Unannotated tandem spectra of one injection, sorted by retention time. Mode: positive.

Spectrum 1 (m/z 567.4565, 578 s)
<pre>
- 132.0954 (8);
- 189.8599 (8);
- 229.1787 (6);
- 244.2262 (7);
- 254.2862 (6);
- 280.3259 (9);
- 282.2736 (9);
- 283.2616 (6);
- 284.2656 (7);
- 298.3110 (8);
- 306.1410 (8);
- 310.3068 (10);
- 311.3228 (8);
- 485.3614 (6);
- 504.2820 (6);
- 552.5377 (23);
- 553.5568 (8);
- 564.5454 (10);
- 565.3110 (7);
- 565.4989 (9);
- 565.5787 (30);
- 567.4607 (100)
</pre>

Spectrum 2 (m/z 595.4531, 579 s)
<pre>
- 157.0665 (3);
- 161.0954 (3);
- 168.0389 (3);
- 172.9906 (4);
- 194.9942 (5);
- 227.2104 (4);
- 283.0305 (4);
- 310.3234 (7);
- 311.3001 (7);
- 316.2214 (4);
- 319.2440 (3);
- 356.2694 (3);
- 455.3467 (4);
- 469.0238 (5);
- 541.9404 (3);
- 547.4780 (4);
- 583.2936 (5);
- 590.0483 (4);
- 592.5214 (9);
- 593.4188 (7);
- 593.5241 (6);
- 595.4569 (100)
</pre>

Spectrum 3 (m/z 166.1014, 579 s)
<pre>
- 124.0864 (87);
- 125.0742 (7);
- 126.0695 (5);
- 148.0848 (6);
- 166.0975 (100)
</pre>

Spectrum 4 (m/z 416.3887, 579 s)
<pre>
- 120.0902 (50);
- 135.1203 (68);
- 140.1054 (66);
- 149.1352 (55);
- 151.0691 (50);
- 161.1303 (89);
- 174.1410 (68);
- 177.0871 (59);
- 187.1536 (68);
- 201.1615 (68);
- 208.1759 (50);
- 234.1297 (48);
- 249.2527 (64);
- 275.2693 (68);
- 297.1784 (59);
- 327.2980 (64);
- 349.1243 (50);
- 383.3701 (91);
- 393.3234 (82);
- 399.2909 (70);
- 413.6706 (100);
- 414.2906 (80)
</pre>

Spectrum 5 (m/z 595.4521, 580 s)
<pre>
- 115.0740 (9);
- 185.1136 (14);
- 224.9927 (7);
- 265.1652 (8);
- 340.2629 (6);
- 408.9291 (6);
- 414.4433 (8);
- 455.3322 (7);
- 455.9878 (9);
- 479.3287 (6);
- 527.3977 (8);
- 533.3459 (8);
- 552.5267 (12);
- 572.9022 (6);
- 581.4250 (6);
- 592.4189 (7);
- 592.5320 (60);
- 593.3363 (12);
- 593.4903 (12);
- 593.5323 (39);
- 593.9213 (9);
- 595.4555 (100)
</pre>

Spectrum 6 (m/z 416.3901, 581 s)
<pre>
- 97.1008 (6);
- 99.0641 (6);
- 101.0701 (4);
- 120.0820 (6);
- 139.0170 (8);
- 140.1053 (13);
- 147.1172 (6);
- 148.1238 (9);
- 149.1361 (4);
- 151.0758 (7);
- 154.1234 (7);
- 161.1294 (5);
- 180.8677 (6);
- 242.1893 (5);
- 301.2891 (6);
- 359.1715 (7);
- 383.3708 (6);
- 398.3823 (6);
- 412.7981 (4);
- 414.1887 (5);
- 414.3070 (13);
- 416.3875 (100)
</pre>

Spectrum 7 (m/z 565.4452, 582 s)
<pre>
- 132.1026 (3);
- 225.1085 (2);
- 241.2688 (3);
- 266.2855 (3);
- 282.2802 (7);
- 299.3208 (3);
- 308.8172 (2);
- 309.3273 (5);
- 310.3123 (6);
- 311.3224 (3);
- 314.1479 (3);
- 423.3008 (3);
- 516.2974 (2);
- 522.0043 (2);
- 529.0937 (2);
- 545.4818 (3);
- 549.4244 (2);
- 562.2725 (3);
- 562.3333 (4);
- 563.3473 (5);
- 563.4145 (4);
- 565.4407 (100)
</pre>

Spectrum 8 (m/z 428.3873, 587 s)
<pre>
- 83.0846 (24);
- 90.9774 (20);
- 111.0459 (14);
- 121.1001 (11);
- 137.0976 (14);
- 140.1052 (11);
- 163.1179 (19);
- 165.0912 (47);
- 172.0945 (11);
- 178.0977 (11);
- 191.1084 (23);
- 206.1310 (11);
- 215.9214 (16);
- 222.2325 (15);
- 226.9539 (11);
- 256.0959 (12);
- 282.2940 (11);
- 303.2517 (17);
- 373.3115 (11);
- 386.3384 (11);
- 411.3510 (13);
- 428.3906 (100)
</pre>

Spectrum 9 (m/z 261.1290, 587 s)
<pre>
- 161.1082 (4);
- 180.1406 (4);
- 215.1128 (7);
- 240.0385 (7);
- 261.1324 (100)
</pre>

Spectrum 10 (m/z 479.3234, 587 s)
<pre>
- 98.9832 (10);
- 144.0917 (7);
- 175.1352 (6);
- 194.1188 (6);
- 203.0811 (7);
- 234.0244 (10);
- 267.1414 (10);
- 311.1389 (22);
- 313.2015 (9);
- 353.2603 (7);
- 359.2009 (9);
- 393.0868 (8);
- 437.3292 (5);
- 477.3936 (6);
- 477.5176 (6);
- 479.3237 (100)
</pre>

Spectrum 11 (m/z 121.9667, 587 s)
<pre>
- 83.0613 (29);
- 103.9536 (30);
- 108.0689 (37);
- 121.9664 (100)
</pre>

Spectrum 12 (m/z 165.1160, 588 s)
<pre>
- 83.0599 (5);
- 84.0454 (6);
- 92.0499 (4);
- 122.0834 (5);
- 123.1173 (4);
- 124.0874 (100);
- 125.0734 (12);
- 125.0829 (12);
- 148.0807 (4);
- 165.1127 (65)
</pre>

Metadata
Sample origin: Homo sapiens
Mass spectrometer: maXis
Study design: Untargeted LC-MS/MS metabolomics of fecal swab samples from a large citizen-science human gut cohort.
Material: feces
Clinical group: healthy
Extract: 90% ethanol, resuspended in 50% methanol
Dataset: AmericanGut3K dataset
